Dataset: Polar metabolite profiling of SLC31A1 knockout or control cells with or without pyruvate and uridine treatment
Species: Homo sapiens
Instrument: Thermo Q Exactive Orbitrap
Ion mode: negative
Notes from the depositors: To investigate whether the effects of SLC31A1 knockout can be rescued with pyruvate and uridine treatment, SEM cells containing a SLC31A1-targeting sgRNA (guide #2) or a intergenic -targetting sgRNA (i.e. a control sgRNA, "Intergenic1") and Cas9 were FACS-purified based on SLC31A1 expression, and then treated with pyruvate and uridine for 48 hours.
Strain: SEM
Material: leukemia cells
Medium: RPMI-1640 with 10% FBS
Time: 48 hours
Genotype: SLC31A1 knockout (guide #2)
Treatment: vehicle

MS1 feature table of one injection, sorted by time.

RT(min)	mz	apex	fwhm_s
3.27	168.966	4.8e5	27
3.27	155.976	3.5e5	18
3.27	108.995	3.0e5	10
3.27	157.983	2.4e5	9
3.27	83.991	2.2e5	6
3.27	152.939	1.9e5	13
3.27	431.934	1.6e5	15
3.29	384.944	4.3e5	18
3.29	230.947	1.0e6	24
3.29	106.996	9.1e5	6
3.29	152.983	7.8e5	7
3.29	812.924	6.1e5	9
3.29	87.009	5.1e5	18
3.31	366.971	7.2e5	9
3.31	290.957	3.4e5	16
3.31	94.996	9.6e5	6
3.31	156.966	7.5e5	18
3.31	141.955	3.0e5	16
3.31	293.953	2.9e5	6
3.34	73.029	7.8e5	10
3.34	127.972	7.4e5	24
3.34	258.088	7.4e5	7
3.34	167.989	6.5e5	39
3.34	242.176	4.0e5	3
3.34	231.955	3.5e5	6
3.36	153.988	1.2e6	9
3.36	277.996	7.9e5	7
3.36	220.019	7.8e5	9
3.36	520.963	5.6e5	17
3.39	339.961	1.1e6	38
3.41	395.048	7.9e5	4
3.41	128.964	1.3e6	47
3.41	138.968	1.3e6	10
3.41	170.958	9.9e5	37
3.41	229.954	6.3e5	16
3.41	89.024	4.3e5	6
3.41	275.012	3.6e5	4
3.44	618.958	1.3e6	10
3.44	154.995	1.2e6	7
3.44	243.985	7.0e5	5
3.44	268.047	5.3e5	10
3.46	394.881	1.1e6	5
3.46	202.987	1.2e6	7
3.46	181.992	1.1e6	9
3.49	261.959	9.6e5	31
3.49	416.947	5.7e5	15
3.49	306.843	5.2e5	6
3.51	155.963	5.6e5	7
3.53	395.925	8.3e5	16
3.56	138.980	1.4e6	10
3.56	123.009	1.3e6	38
3.56	197.977	1.2e6	13
3.58	168.046	1.3e6	9
3.63	205.974	1.4e6	24
3.63	307.128	9.9e5	20
3.63	259.094	7.5e5	13
3.66	87.996	1.5e6	10
3.66	108.003	1.1e6	7
3.66	161.990	1.1e6	6
3.66	230.947	9.2e5	9
3.68	823.916	1.5e6	12
3.68	243.986	1.3e6	10
3.68	151.994	1.1e6	6
3.68	302.015	9.8e5	19
3.68	306.841	6.0e5	4
3.73	235.977	9.8e5	21
3.73	228.997	9.6e5	9
3.76	228.008	1.4e6	13
3.78	147.015	1.1e6	6
3.80	395.925	1.1e6	6
3.81	194.011	1.4e6	6
3.81	230.995	1.3e6	7
3.81	153.946	8.1e5	12
3.83	173.026	1.4e6	7
3.85	275.013	7.6e5	24
3.86	80.965	1.2e6	7
3.88	310.977	1.1e6	5
3.90	154.048	1.2e6	10
3.93	153.067	1.5e6	13
3.93	263.973	8.8e5	6
3.95	149.998	1.4e6	10
3.95	294.961	1.2e6	9
3.98	234.970	1.5e6	7
3.98	222.982	1.4e6	13
3.98	228.997	8.7e5	9
4.00	194.011	1.6e6	9
4.00	108.004	1.3e6	9
4.00	139.030	1.3e6	46
4.02	261.008	8.7e5	12
4.05	201.997	1.4e6	6
4.05	88.107	1.0e6	6
4.07	261.011	4.2e5	12
4.08	175.486	1.3e6	12
4.08	286.971	7.8e5	13
4.10	395.926	1.1e6	7
4.10	259.949	7.7e5	15
4.13	140.991	1.3e6	12
4.13	122.007	1.2e6	13
4.15	275.013	1.4e6	12
4.15	154.048	1.3e6	9
4.17	429.937	6.8e5	7
4.18	179.996	1.2e6	10
4.18	246.986	8.1e5	9
4.20	149.997	1.1e6	9
4.23	618.959	1.3e6	12
4.23	88.106	1.2e6	6
4.23	259.096	1.1e6	16
4.23	228.998	1.1e6	7
4.27	307.128	1.3e6	28
4.37	235.977	1.5e6	9
4.37	258.874	1.3e6	7
4.37	78.906	1.1e6	49
4.40	244.007	1.1e6	4
4.45	201.996	1.3e6	6
4.47	228.998	5.1e5	6
4.50	154.048	1.4e6	12
4.52	263.973	9.7e5	6
4.55	139.030	1.5e6	13
4.57	141.985	1.4e6	9
4.57	202.014	1.2e6	6
4.59	228.997	8.3e5	4
4.60	150.002	1.4e6	6
4.62	201.997	1.5e6	7
4.64	138.942	1.5e6	13
4.67	78.906	1.1e6	19
4.74	88.106	1.5e6	7
4.77	306.842	1.5e6	20
4.79	229.962	1.4e6	56
4.84	302.015	9.1e5	6
4.93	259.013	1.2e6	16
4.94	139.030	1.3e6	16
4.99	154.048	1.5e6	9
4.99	153.946	1.5e6	12
5.01	138.943	1.4e6	9
5.01	167.988	1.2e6	6
5.06	306.843	1.6e6	9
5.09	244.007	1.0e6	10
5.11	286.971	9.2e5	4
5.13	259.949	1.0e6	16
5.14	307.128	1.5e6	14
5.16	302.015	1.2e6	16
5.16	259.955	9.8e5	6
5.16	399.967	6.7e5	7
5.16	138.943	1.4e6	12
5.16	310.977	1.3e6	21
5.19	306.842	1.5e6	7
5.19	235.978	1.4e6	9
5.19	78.906	1.3e6	13
5.19	76.748	1.2e6	10
5.21	198.986	1.3e6	6
5.21	151.994	1.2e6	12
5.24	286.971	1.5e6	4
5.29	200.983	1.5e6	7
5.29	259.963	1.1e6	7
5.35	307.015	8.7e5	10
5.35	399.962	3.7e5	7
5.36	246.023	1.2e6	13
5.38	258.018	1.6e6	10
5.38	364.991	1.1e6	10
5.38	335.016	5.8e5	7
5.38	152.985	1.3e6	18
5.38	292.965	1.2e6	18
5.38	149.998	1.0e6	12
5.38	316.040	6.8e5	5
5.40	261.009	4.4e5	7
5.41	197.481	7.2e5	7
5.43	395.051	1.3e6	10
5.43	258.027	7.1e5	6
5.43	122.025	1.4e6	24
5.46	352.981	1.1e6	12
5.46	394.748	1.1e6	3
5.46	618.958	8.9e5	20
5.46	594.979	7.2e5	6
5.46	154.048	6.4e5	9
5.48	175.025	1.1e6	7
5.48	121.030	9.0e5	10
5.48	185.965	5.3e5	16
5.50	307.023	9.3e5	7
5.51	277.991	1.4e6	22
5.51	138.968	9.4e5	16
5.51	241.974	7.3e5	9
5.51	122.994	7.1e5	9
5.51	140.990	5.8e5	6
5.51	228.998	5.2e5	10
5.53	306.842	4.0e5	22
5.53	350.999	3.8e5	7
5.53	202.987	8.2e5	12
5.53	205.974	7.4e5	18
5.55	257.946	1.1e6	11
5.56	594.979	8.7e5	24
5.56	87.996	8.6e5	7
5.56	194.011	5.8e5	19
5.56	123.009	4.3e5	16
5.56	137.036	4.2e5	6
5.58	258.097	1.4e6	9
5.58	159.030	1.4e6	12
5.58	179.996	9.4e5	16
5.58	200.013	8.7e5	10
5.58	243.985	8.4e5	13
5.58	283.264	6.8e5	4
